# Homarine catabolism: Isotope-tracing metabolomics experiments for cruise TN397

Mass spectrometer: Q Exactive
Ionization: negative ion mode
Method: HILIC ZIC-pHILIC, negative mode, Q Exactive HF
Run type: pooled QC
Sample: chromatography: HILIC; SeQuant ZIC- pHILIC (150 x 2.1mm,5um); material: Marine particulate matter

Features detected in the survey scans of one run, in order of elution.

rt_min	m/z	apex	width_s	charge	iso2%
20.41	68.024	6.2e4	76	-	-
20.43	93.020	5.7e4	32	-	-
20.43	143.071	5.3e4	15	-	-
20.49	61.036	1.1e5	36	-	-
20.51	97.040	4.2e5	122	-	-
20.51	136.014	5.8e4	32	-	-
20.51	93.000	4.7e4	10	-	-
20.52	139.050	1.5e5	149	-	-
20.52	139.062	5.2e4	16	-	-
20.52	83.032	5.0e4	21	-	-
20.54	100.039	1.7e5	62	-	-
20.54	148.062	7.7e4	43	-	-
20.54	61.037	7.2e4	51	-	-
20.54	125.071	6.3e4	18	-	-
20.54	182.057	6.2e4	39	-	-
20.54	137.071	5.7e4	20	-	-
20.54	207.089	4.7e4	21	-	-
20.54	199.073	4.3e4	7	-	-
20.55	135.944	3.4e5	230	-	-
20.55	214.080	7.7e4	16	-	-
20.55	84.044	6.1e4	78	-	-
20.55	241.085	4.4e4	11	-	-
20.57	214.934	5.6e4	133	-	-
20.57	207.953	4.4e4	10	-	-
20.59	98.966	5.7e5	32	-	-
20.59	213.074	8.1e4	8	-	-
20.59	61.027	7.1e4	14	-	-
20.59	158.016	4.4e4	11	-	-
20.60	115.014	8.7e4	39	-	-
20.60	218.068	4.7e4	27	-	-
20.62	107.037	8.6e4	13	-	-
20.63	61.010	6.3e4	19	-	-
20.65	149.035	5.8e4	27	-	-
20.65	155.036	5.6e4	24	-	-
20.65	225.089	5.2e4	10	-	-
20.65	211.074	4.8e4	14	-	-
20.65	123.067	4.5e4	10	-	-
20.66	167.057	7.0e4	99	-	-
20.66	191.975	5.1e4	12	-	-
20.66	108.032	4.4e4	7	-	-
20.66	219.089	4.3e4	9	-	-
20.68	108.039	1.2e5	27	-	-
20.68	164.057	4.8e4	17	-	-
20.69	61.017	4.3e5	7	-	-
20.69	61.027	9.7e4	9	-	-
20.69	192.078	5.6e4	11	-	-
20.69	190.062	4.8e4	16	-	-
20.73	213.089	6.3e4	7	-	-
20.73	103.039	5.0e4	37	-	-
20.73	80.024	4.8e4	30	-	-
20.74	200.058	7.9e4	47	-	-
20.74	68.024	5.5e4	13	-	-
20.74	192.972	5.5e4	14	-	-
20.74	102.019	5.5e4	85	-	-
20.76	88.987	4.8e4	4	-	-
20.76	256.947	4.5e4	16	-	-
20.80	113.023	4.4e4	18	-	-
20.85	97.040	3.7e5	7	-	-
20.87	115.050	7.0e4	21	-	-
20.87	214.080	6.8e4	19	-	-
20.88	61.027	7.9e4	36	-	-
20.88	68.024	4.6e4	4	-	-
20.90	61.004	1.2e5	23	-	-
20.90	121.059	5.1e4	74	-	-
20.91	109.003	5.1e4	17	-	-
20.91	126.066	4.3e4	29	-	-
20.93	61.004	1.3e5	8	-	-
20.93	61.010	9.7e4	12	-	-
20.93	182.057	4.4e4	10	-	-
20.94	93.000	4.8e4	22	-	-
20.94	272.925	4.8e4	31	-	-
20.94	211.074	4.3e4	9	-	-
20.94	112.003	4.3e4	22	-	-
20.96	241.084	5.2e4	12	-	-
20.98	156.041	5.1e4	24	-	-
20.99	91.039	6.5e4	81	-	-
20.99	122.024	4.6e4	13	-	-
21.04	101.023	1.7e5	167	-	-
21.07	243.100	4.7e4	21	-	-
21.08	151.062	9.9e4	34	-	-
21.08	168.077	5.3e4	74	-	-
21.08	203.057	4.8e4	21	-	-
21.10	174.078	8.9e4	16	-	-
21.10	162.078	8.1e4	37	-	-
21.10	228.070	5.4e4	45	-	-
21.10	181.073	4.7e4	12	-	-
21.10	190.062	4.4e4	12	-	-
21.12	61.027	8.6e4	34	-	-
21.12	109.941	8.1e4	44	-	-
21.12	93.020	6.4e4	19	-	-
21.12	114.055	4.8e4	79	-	-
21.12	103.039	4.8e4	9	-	-
21.13	88.039	4.7e4	37	-	-
21.15	117.045	8.0e4	34	-	-
21.15	153.066	5.0e4	16	-	-
21.15	170.047	4.7e4	8	-	-
21.16	98.966	5.9e5	38	-	-
21.16	90.009	5.5e5	60	-	-
21.16	137.940	1.4e5	70	-	-
21.16	61.004	9.5e4	7	-	-
21.16	147.056	7.8e4	17	-	-
21.16	220.084	4.4e4	24	-	-
21.16	119.043	4.4e4	6	-	-
21.18	150.067	4.9e5	277	-	-
21.18	116.024	3.1e5	116	-	-
21.18	96.056	2.0e5	58	-	-
21.18	172.062	1.9e5	138	-	-
21.18	119.061	1.0e5	18	-	-
21.18	225.089	8.0e4	41	-	-
21.18	196.063	7.1e4	22	-	-
21.18	213.089	6.0e4	7	-	-
21.18	229.084	5.3e4	12	-	-
21.18	144.020	5.0e4	9	-	-
21.18	217.073	4.6e4	28	-	-
21.18	129.045	4.6e4	6	-	-
21.18	189.041	4.5e4	12	-	-
21.19	210.059	1.0e5	16	-	-
21.19	107.037	9.0e4	28	-	-
21.19	213.074	7.9e4	12	-	-
21.19	214.081	7.8e4	25	-	-
21.19	126.019	5.9e4	39	-	-
21.19	218.068	4.3e4	20	-	-
21.21	68.024	7.1e4	32	-	-
21.23	61.004	1.1e5	12	-	-
21.23	149.962	6.7e4	103	-	-
21.23	207.088	5.8e4	24	-	-
21.23	171.138	5.8e4	63	-	-
21.23	192.078	5.7e4	18	-	-
21.23	132.039	5.3e4	25	-	-
21.23	219.089	5.3e4	18	-	-
21.24	140.046	2.1e5	39	-	-
21.24	76.003	2.1e5	114	-	-
21.24	164.046	1.8e5	128	-	-
21.24	117.020	1.2e5	15	-	-
21.24	184.062	1.1e5	40	-	-
21.24	112.014	6.8e4	19	-	-
21.24	99.008	4.6e4	35	-	-
21.24	143.071	4.4e4	4	-	-
21.26	120.019	1.8e5	95	-	-
21.26	147.030	9.1e4	31	-	-
21.26	137.054	7.0e4	34	-	-
21.26	182.057	5.8e4	11	-	-
21.26	84.044	5.6e4	90	-	-
21.26	136.014	5.0e4	13	-	-
21.26	199.074	5.0e4	45	-	-
21.26	226.073	5.0e4	25	-	-
21.26	283.265	4.8e4	14	-	-
21.27	148.062	6.4e4	42	-	-
21.29	170.047	4.4e4	7	-	-
21.30	61.001	4.6e5	16	-	-
21.30	61.036	8.7e4	34	-	-
21.32	213.089	5.4e4	7	-	-
21.35	61.043	5.0e4	23	-	-
21.35	82.048	4.6e4	40	-	-
21.38	122.071	6.0e4	192	-	-
21.38	146.046	5.5e4	18	-	-
21.38	88.987	5.1e4	38	-	-
21.40	103.039	4.4e4	17	-	-
21.41	203.057	7.2e4	18	-	-
21.41	208.950	5.5e4	51	-	-
21.41	218.068	5.2e4	8	-	-
21.43	107.024	5.8e5	128	-	-
21.43	121.051	5.1e5	156	1	-
21.43	134.071	1.4e5	89	-	-
21.43	151.051	1.2e5	95	-	-
21.43	153.066	4.2e4	7	-	-
21.44	111.055	4.4e5	77	-	-
21.44	125.035	3.9e5	99	-	-
21.44	185.046	5.3e4	25	-	-
21.44	119.043	4.6e4	10	-	-
21.44	217.073	4.2e4	6	-	-
21.49	103.029	4.3e4	10	-	-
21.49	121.059	4.2e4	19	-	-
21.55	81.045	5.5e5	8	-	-
21.55	141.066	7.8e4	32	-	-
21.55	208.950	4.5e4	40	-	-
21.57	61.009	1.2e5	8	-	-
21.57	69.016	4.7e4	7	-	-
21.58	283.265	7.5e4	7	-	-
21.62	226.073	6.0e4	6	-	-
21.62	139.062	5.3e4	43	-	-
21.62	190.062	5.1e4	30	-	-
21.63	61.043	5.3e4	15	-	-
21.65	200.094	6.9e4	40	-	-
21.66	115.029	1.0e5	22	-	-
21.66	165.078	9.8e4	54	-	-
21.66	92.013	5.8e4	18	-	-
21.66	192.972	4.9e4	44	-	-
21.66	213.089	4.7e4	13	-	-
21.66	153.066	4.3e4	5	-	-
21.68	61.017	4.1e5	4	-	-
21.68	163.051	4.6e4	8	-	-
21.69	133.059	1.1e5	21	-	-
21.69	61.011	7.1e4	18	-	-
21.69	272.925	5.7e4	63	-	-
21.73	214.082	6.5e4	9	-	-
21.73	214.934	5.5e4	53	-	-
21.73	144.020	4.9e4	35	-	-
21.73	158.055	4.9e4	12	-	-
21.73	122.054	4.5e4	21	-	-
21.74	61.001	5.9e5	28	-	-
21.74	61.009	1.2e5	7	-	-
21.74	244.084	4.4e4	11	-	-
21.76	93.028	6.2e4	8	-	-
21.76	156.041	4.7e4	16	-	-
21.77	92.032	1.5e5	52	-	-
21.77	117.020	1.4e5	14	-	-
21.77	174.067	1.1e5	42	-	-
21.77	93.045	8.0e4	26	-	-
21.77	155.036	7.4e4	15	-	-
21.77	174.042	4.5e4	15	-	-
21.79	190.073	1.3e5	83	-	-
21.79	107.037	8.4e4	10	-	-
21.79	176.057	7.4e4	16	-	-
21.79	232.084	5.3e4	45	-	-
21.79	219.089	5.1e4	23	-	-
21.79	103.029	4.6e4	19	-	-
21.79	189.041	4.5e4	7	-	-
21.79	143.045	4.3e4	10	-	-
21.80	283.264	5.8e4	11	-	-
21.80	80.024	5.4e4	19	-	-
21.82	136.014	5.6e4	10	-	-
21.82	146.046	4.7e4	4	-	-
21.83	96.019	7.6e4	141	-	-
21.83	213.074	7.4e4	19	-	-
21.83	68.024	6.7e4	28	-	-
21.83	153.030	5.5e4	99	-	-
21.83	207.088	5.2e4	20	-	-
21.83	69.016	4.7e4	12	-	-
21.83	110.037	4.4e4	25	-	-
21.85	115.075	2.9e5	69	-	-
21.85	73.016	2.6e5	153	-	-
21.85	214.080	6.9e4	53	-	-
21.87	61.009	1.5e5	4	-	-
21.87	61.027	9.5e4	17	-	-
21.88	118.004	5.5e4	37	-	-
21.88	103.039	4.8e4	20	-	-
21.90	177.041	9.0e4	20	-	-
21.90	121.059	6.5e4	12	-	-
21.90	93.020	6.1e4	71	-	-
21.90	126.019	5.8e4	29	-	-
21.90	109.003	5.7e4	36	-	-
21.90	123.067	5.0e4	19	-	-
21.90	77.013	4.5e4	5	-	-
21.91	107.024	5.4e5	39	1	-
21.91	111.019	2.9e5	99	-	-
21.91	140.046	1.9e5	24	-	-
21.91	79.029	1.2e5	58	-	-
21.91	135.067	1.1e5	55	-	-
21.91	108.044	6.5e4	21	-	-
21.91	132.039	5.7e4	31	-	-
21.93	104.024	1.6e5	43	-	-
21.94	191.975	5.7e4	53	-	-
21.94	153.066	5.2e4	39	-	-
21.96	98.966	5.4e5	85	-	-
21.96	80.024	6.2e4	34	-	-
21.99	61.017	4.5e5	8	-	-
21.99	123.030	7.0e4	47	-	-
22.01	192.972	4.4e4	23	-	-
22.02	69.008	3.4e5	87	-	-
22.02	96.044	8.2e4	11	-	-
22.02	88.039	4.9e4	15	-	-
22.04	113.023	6.4e4	41	-	-
22.05	141.030	8.4e4	70	-	-
22.05	181.073	5.3e4	37	-	-
22.05	126.066	4.4e4	51	-	-
22.07	124.051	5.0e5	324	-	-
22.07	98.024	4.8e5	113	-	-
22.07	111.055	4.2e5	23	-	-
22.07	138.066	2.8e5	62	-	-
22.07	112.039	1.3e5	101	-	-
22.07	61.009	1.2e5	18	-	-
22.07	94.040	8.9e4	71	-	-
22.07	182.057	6.5e4	29	-	-
22.07	228.070	5.5e4	30	-	-
22.07	241.085	4.8e4	27	-	-
22.08	108.019	4.6e5	126	-	-
22.08	152.046	2.4e5	161	-	-
22.08	202.073	1.7e5	84	-	-
22.08	84.027	1.3e5	130	-	-
22.08	137.046	1.2e5	36	-	-
22.08	203.094	8.1e4	12	-	-
22.08	225.089	6.4e4	61	-	-
22.08	96.032	5.0e4	41	-	-
22.10	108.056	1.6e5	31	-	-
22.10	107.037	8.7e4	17	-	-
22.10	172.051	8.2e4	53	-	-
22.10	146.055	7.9e4	40	-	-
22.10	164.065	6.6e4	154	-	-
22.10	107.060	4.8e4	13	-	-
22.10	218.068	4.7e4	23	-	-
22.10	61.037	4.7e4	9	-	-
22.10	119.043	4.2e4	40	-	-
22.12	99.055	6.9e4	50	-	-
22.13	97.040	5.7e5	131	-	-
22.13	61.009	1.6e5	8	-	-
22.13	280.906	5.6e4	9	-	-
22.13	61.043	5.3e4	19	-	-
22.13	213.089	4.9e4	13	-	-
22.13	146.047	4.8e4	16	-	-
22.13	143.071	4.5e4	36	-	-
22.15	117.020	1.5e5	34	-	-
22.16	96.959	5.5e5	19	-	-
22.16	61.004	1.1e5	10	-	-
22.24	133.051	5.4e5	227	-	-
22.24	107.043	4.7e5	95	-	-
22.24	121.040	4.6e5	158	-	-
22.24	119.024	3.1e5	64	-	-
22.24	89.013	2.9e5	148	-	-
22.24	161.046	2.5e5	182	-	-
22.24	144.056	2.3e5	43	-	-
22.24	173.046	2.1e5	55	-	-
22.24	110.043	2.1e5	82	-	-
22.24	154.061	1.3e5	27	-	-
22.24	193.073	1.2e5	44	-	-
22.24	228.089	1.2e5	6	-	-
22.24	164.082	1.1e5	28	-	-
22.24	123.030	9.6e4	41	-	-
22.24	149.035	8.1e4	46	-	-
22.24	185.046	5.8e4	68	-	-
22.24	283.265	5.8e4	16	-	-
22.24	219.089	5.0e4	14	-	-
22.26	159.067	4.0e5	158	-	-
22.26	149.046	2.9e5	158	-	-
22.26	140.046	2.4e5	57	-	-
22.26	94.029	2.3e5	110	-	-
22.26	166.062	2.1e5	70	-	-
22.26	179.057	1.2e5	43	-	-
22.26	61.036	8.8e4	53	-	-
22.26	135.019	8.8e4	10	-	-
22.26	204.089	7.8e4	6	-	-
22.26	119.035	7.2e4	31	-	-
22.26	217.073	5.8e4	18	-	-
22.26	164.057	4.8e4	32	-	-
22.27	124.014	5.6e4	61	-	-
22.27	207.953	5.2e4	25	-	-
22.27	103.029	4.5e4	11	-	-
22.27	255.100	4.5e4	7	-	-
22.29	61.017	4.6e5	8	-	-
22.29	61.009	1.2e5	14	-	-
22.32	61.002	3.1e5	8	-	-
22.34	163.051	4.6e4	14	-	-
22.35	123.055	5.0e5	185	-	-
22.35	65.997	4.2e5	127	-	-
22.35	111.019	3.5e5	35	-	-
22.35	177.078	2.3e5	149	-	-
22.35	114.019	2.3e5	215	-	-
22.35	123.019	2.0e5	78	-	-
22.35	135.056	1.7e5	157	-	-
22.35	191.057	1.2e5	7	-	-
22.35	176.046	9.4e4	30	-	-
22.35	168.041	8.2e4	44	-	-
22.35	159.031	7.7e4	7	-	-
22.35	203.057	7.0e4	10	-	-
22.35	199.062	6.8e4	55	-	-
22.35	230.105	5.9e4	53	-	-
22.35	132.039	5.5e4	52	-	-
22.35	199.074	5.2e4	58	-	-
22.35	108.027	4.5e4	17	-	-
22.35	108.032	4.5e4	45	-	-
22.37	94.004	1.7e5	39	-	-
22.37	100.039	1.7e5	99	-	-
22.37	143.036	9.0e4	14	-	-
22.37	169.051	6.9e4	71	-	-
22.37	122.071	6.2e4	8	-	-
22.37	192.089	5.0e4	13	-	-
22.37	107.060	4.8e4	10	-	-
22.37	229.084	4.5e4	18	-	-
22.38	213.089	6.1e4	14	-	-
22.43	83.032	5.0e4	30	-	-
22.45	85.040	9.1e4	33	-	-
22.45	214.081	7.1e4	25	-	-
22.45	109.941	5.9e4	57	-	-
22.45	61.043	4.8e4	9	-	-
22.45	139.062	4.7e4	17	-	-
22.46	150.030	1.7e5	42	-	-
22.46	182.057	6.8e4	37	-	-
22.46	99.055	4.9e4	48	-	-
22.46	114.055	4.8e4	67	-	-
22.48	108.056	1.5e5	12	-	-
22.48	205.073	9.8e4	23	-	-
22.48	61.027	9.6e4	66	-	-
22.48	124.039	5.4e4	34	-	-
22.49	118.040	5.3e5	55	-	-
22.49	157.051	3.8e5	277	-	-
22.49	162.067	3.2e5	127	-	-
22.49	189.078	2.5e5	158	-	-
22.49	187.062	2.3e5	109	-	-
22.49	146.035	2.2e5	69	-	-
22.49	96.056	2.1e5	50	-	-
22.49	135.030	1.5e5	77	-	-
22.49	158.047	1.1e5	60	-	-
22.49	158.035	9.6e4	30	-	-
22.49	176.082	9.2e4	17	-	-
22.49	191.093	9.0e4	22	-	-
22.49	170.047	5.0e4	5	-	-
22.49	255.100	4.7e4	7	-	-
22.49	122.043	4.6e4	10	-	-
22.49	206.068	4.5e4	10	-	-
22.49	208.950	4.4e4	19	-	-
